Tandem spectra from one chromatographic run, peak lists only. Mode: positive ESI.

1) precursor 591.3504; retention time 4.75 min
No.,ProductMz,norm. int.
1,278.190,100
2,279.195,17
3,233.132,11
4,91.055,5
5,234.131,4
6,280.198,3

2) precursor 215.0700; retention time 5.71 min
No.,ProductMz,norm. int.
1,184.111,100
2,212.107,88
3,213.111,14
4,185.115,13
5,103.006,7
6,84.997,5
7,196.112,5
8,204.063,4
9,121.015,4
10,84.959,4
11,168.077,3
12,190.047,3
13,158.929,3
14,98.985,3

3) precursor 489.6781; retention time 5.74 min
No.,ProductMz,norm. int.
1,342.117,100
2,328.102,60
3,268.097,47
4,333.112,43
5,314.087,29
6,319.097,26
7,305.080,12
8,343.121,11
9,388.107,10
10,334.106,9
11,269.100,7
12,489.678,6
13,316.087,6
14,370.096,5

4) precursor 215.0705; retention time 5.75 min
No.,ProductMz,norm. int.
1,212.106,100
2,184.113,99
3,185.116,24
4,84.996,18
5,213.110,16
6,84.959,16
7,131.929,15
8,158.928,13
9,162.093,8
10,133.925,8
11,90.903,7

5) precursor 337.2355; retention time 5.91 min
No.,ProductMz,norm. int.
1,337.236,100
2,313.203,5
3,186.919,4

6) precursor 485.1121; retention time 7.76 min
No.,ProductMz,norm. int.
1,485.112,100
2,223.062,2

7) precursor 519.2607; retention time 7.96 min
No.,ProductMz,norm. int.
1,519.262,100
2,363.175,15
3,307.111,8
4,364.180,7
5,308.118,3

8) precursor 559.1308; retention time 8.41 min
No.,ProductMz,norm. int.
1,559.129,100
2,223.063,2
3,299.060,2
4,225.042,2
5,357.070,2
6,281.049,1
7,184.893,1

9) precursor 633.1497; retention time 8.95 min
No.,ProductMz,norm. int.
1,633.149,100
2,357.069,6
3,356.068,3
4,355.070,3
5,223.064,3
6,301.060,2
7,224.065,2
8,299.063,1
9,358.071,1
10,373.099,1
11,225.044,1
12,285.009,1
13,73.046,1
14,287.006,1

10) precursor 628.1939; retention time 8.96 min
No.,ProductMz,norm. int.
1,355.071,100
2,223.064,59
3,299.062,38
4,356.070,30
5,285.009,28
6,225.043,23
7,371.102,20
8,266.999,19
9,359.031,19
10,357.067,18
11,281.052,18
12,224.065,12
13,341.019,11
14,360.028,8

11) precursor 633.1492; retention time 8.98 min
No.,ProductMz,norm. int.
1,633.149,100
2,355.068,7
3,357.064,6
4,211.091,4
5,373.095,4
6,223.062,4
7,358.066,4
8,224.068,3
9,284.817,3

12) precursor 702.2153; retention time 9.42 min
No.,ProductMz,norm. int.
1,355.070,100
2,299.061,55
3,223.064,36
4,359.030,34
5,356.072,30
6,371.101,24
7,429.087,22
8,281.052,20
9,357.066,20
10,285.008,18
11,360.027,17
12,225.041,15
13,341.019,15
14,300.063,14

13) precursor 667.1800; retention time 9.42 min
No.,ProductMz,norm. int.
1,359.028,100
2,341.019,45
3,355.069,41
4,342.018,24
5,225.046,24
6,361.025,23
7,429.087,22
8,221.083,19
9,360.025,18
10,239.096,18
11,267.001,18
12,184.889,17
13,147.065,16
14,430.089,16

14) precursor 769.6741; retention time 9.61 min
No.,ProductMz,norm. int.
1,769.673,100
2,213.007,24
3,197.009,21
4,179.002,19
5,194.996,19
6,228.999,17
7,180.981,15
8,214.986,11
9,210.994,10
10,281.107,9
11,435.295,7
12,283.085,7
13,267.087,7
14,284.812,7

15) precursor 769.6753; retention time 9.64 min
No.,ProductMz,norm. int.
1,769.672,100
2,197.012,24
3,194.997,18
4,179.002,18
5,229.000,13
6,214.984,13
7,213.007,11
8,281.104,9
9,247.014,8
10,265.074,5
11,180.981,5
12,267.091,5
13,195.995,5
14,232.994,4

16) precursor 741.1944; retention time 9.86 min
No.,ProductMz,norm. int.
1,299.061,100
2,359.028,56
3,149.044,45
4,281.051,44
5,415.035,35
6,341.018,35
7,300.062,34
8,167.056,33
9,239.095,31
10,355.069,27
11,225.042,20
12,221.085,19
13,73.047,16
14,282.052,16

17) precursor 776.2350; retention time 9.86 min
No.,ProductMz,norm. int.
1,355.069,100
2,356.070,38
3,299.062,35
4,359.028,34
5,371.100,32
6,223.064,32
7,429.088,26
8,357.067,24
9,281.051,20
10,285.010,18
11,360.028,16
12,372.103,14
13,341.018,12
14,149.044,12

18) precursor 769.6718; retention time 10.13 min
No.,ProductMz,norm. int.
1,769.672,100
2,179.000,16
3,197.013,16
4,229.002,15
5,180.982,13
6,213.007,12
7,194.996,12
8,164.984,11
9,435.279,10
10,214.987,8
11,195.996,5
12,267.092,5
13,268.088,5
14,449.291,4

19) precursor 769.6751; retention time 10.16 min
No.,ProductMz,norm. int.
1,769.676,100
2,194.995,19
3,213.005,16
4,210.990,15
5,179.001,15
6,228.998,13
7,197.012,11
8,435.279,11
9,80.949,10
10,214.983,10
11,226.952,8
12,164.984,7
13,267.090,7
14,517.389,6

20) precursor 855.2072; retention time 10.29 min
No.,ProductMz,norm. int.
1,855.206,100
2,355.070,13
3,357.068,12
4,356.071,12
5,299.064,7
6,359.030,6
7,372.102,4
8,223.065,4
9,361.028,4
10,281.051,4
11,285.010,4
12,371.102,4
13,360.028,3
14,300.062,3

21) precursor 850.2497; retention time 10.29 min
No.,ProductMz,norm. int.
1,355.071,100
2,371.101,36
3,356.072,32
4,299.061,31
5,359.029,25
6,429.088,22
7,223.064,22
8,357.068,18
9,285.010,16
10,372.104,15
11,341.017,12
12,281.051,11
13,430.088,11
14,445.118,10

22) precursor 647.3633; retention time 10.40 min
No.,ProductMz,norm. int.
1,647.363,100
2,645.518,4
3,342.779,3
4,377.238,3

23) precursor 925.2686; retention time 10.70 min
No.,ProductMz,norm. int.
1,355.070,100
2,371.100,45
3,356.071,35
4,429.089,35
5,359.029,33
6,299.062,27
7,357.067,21
8,223.062,17
9,372.102,15
10,281.052,15
11,430.091,14
12,445.117,14
13,341.016,13
14,285.010,13

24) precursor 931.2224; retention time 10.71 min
No.,ProductMz,norm. int.
1,929.223,100
2,931.221,78
3,357.068,13
4,356.069,11
5,372.105,8
6,355.069,8
7,360.028,8
8,223.063,7
9,359.025,6
10,431.092,5
11,358.070,4
12,359.071,4
13,344.018,4
14,299.064,4

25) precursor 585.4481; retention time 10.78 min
No.,ProductMz,norm. int.
1,585.449,100
2,529.385,4
3,583.436,3
4,530.383,3
5,90.978,3
6,80.948,2
7,282.278,2
8,281.300,1
9,132.991,1
10,308.290,1
11,310.309,1

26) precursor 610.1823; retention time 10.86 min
No.,ProductMz,norm. int.
1,355.069,100
2,285.011,29
3,356.073,29
4,239.098,21
5,299.063,21
6,149.044,19
7,357.069,19
8,221.082,18
9,283.262,17
10,281.050,13
11,418.998,12
12,415.036,11
13,419.994,9
14,608.323,8

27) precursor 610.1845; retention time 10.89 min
No.,ProductMz,norm. int.
1,355.068,100
2,299.062,45
3,239.095,38
4,356.070,28
5,285.011,26
6,221.084,25
7,400.985,19
8,281.051,17
9,149.044,16
10,357.068,16
11,418.995,14
12,283.265,14
13,267.000,13
14,415.035,13

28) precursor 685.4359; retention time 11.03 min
No.,ProductMz,norm. int.
1,685.436,100

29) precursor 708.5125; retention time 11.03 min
No.,ProductMz,norm. int.
1,607.391,100
2,495.267,98
3,663.453,92
4,551.328,88
5,608.395,43
6,552.331,41
7,664.458,38
8,496.270,31
9,439.203,16
10,609.401,13
11,665.462,9
12,553.338,8
13,440.203,7
14,497.278,7

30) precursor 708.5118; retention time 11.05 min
No.,ProductMz,norm. int.
1,551.330,100
2,495.266,84
3,607.390,72
4,663.450,65
5,608.396,34
6,496.265,32
7,664.457,31
8,552.332,30
9,439.206,20
10,497.270,10
11,609.394,10
12,665.460,8
13,553.321,7
14,708.514,6

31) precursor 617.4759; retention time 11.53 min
No.,ProductMz,norm. int.
1,559.517,100
2,560.520,36
3,615.581,7
4,558.014,5
5,615.471,4
6,539.998,4
7,349.960,4
8,614.551,3

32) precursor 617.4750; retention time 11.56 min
No.,ProductMz,norm. int.
1,559.515,100
2,540.009,43
3,615.580,33
4,560.516,29
5,477.983,17
6,561.522,10
7,614.448,9
8,251.129,9
9,614.558,9
10,558.021,9
11,137.060,8

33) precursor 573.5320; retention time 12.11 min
No.,ProductMz,norm. int.
1,573.531,100
2,158.963,14
3,216.923,10
4,242.846,9
5,226.954,9
6,90.978,8
7,107.968,8
8,181.082,7
9,237.112,6
10,570.308,6
11,80.948,6
12,571.493,6
13,197.084,6
14,312.301,5

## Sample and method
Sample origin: Homo sapiens
Mass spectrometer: maXis
Sample: material: standard mix; extract: methanol; run type: standard
Dataset: SEED - Saliva Metabolomics
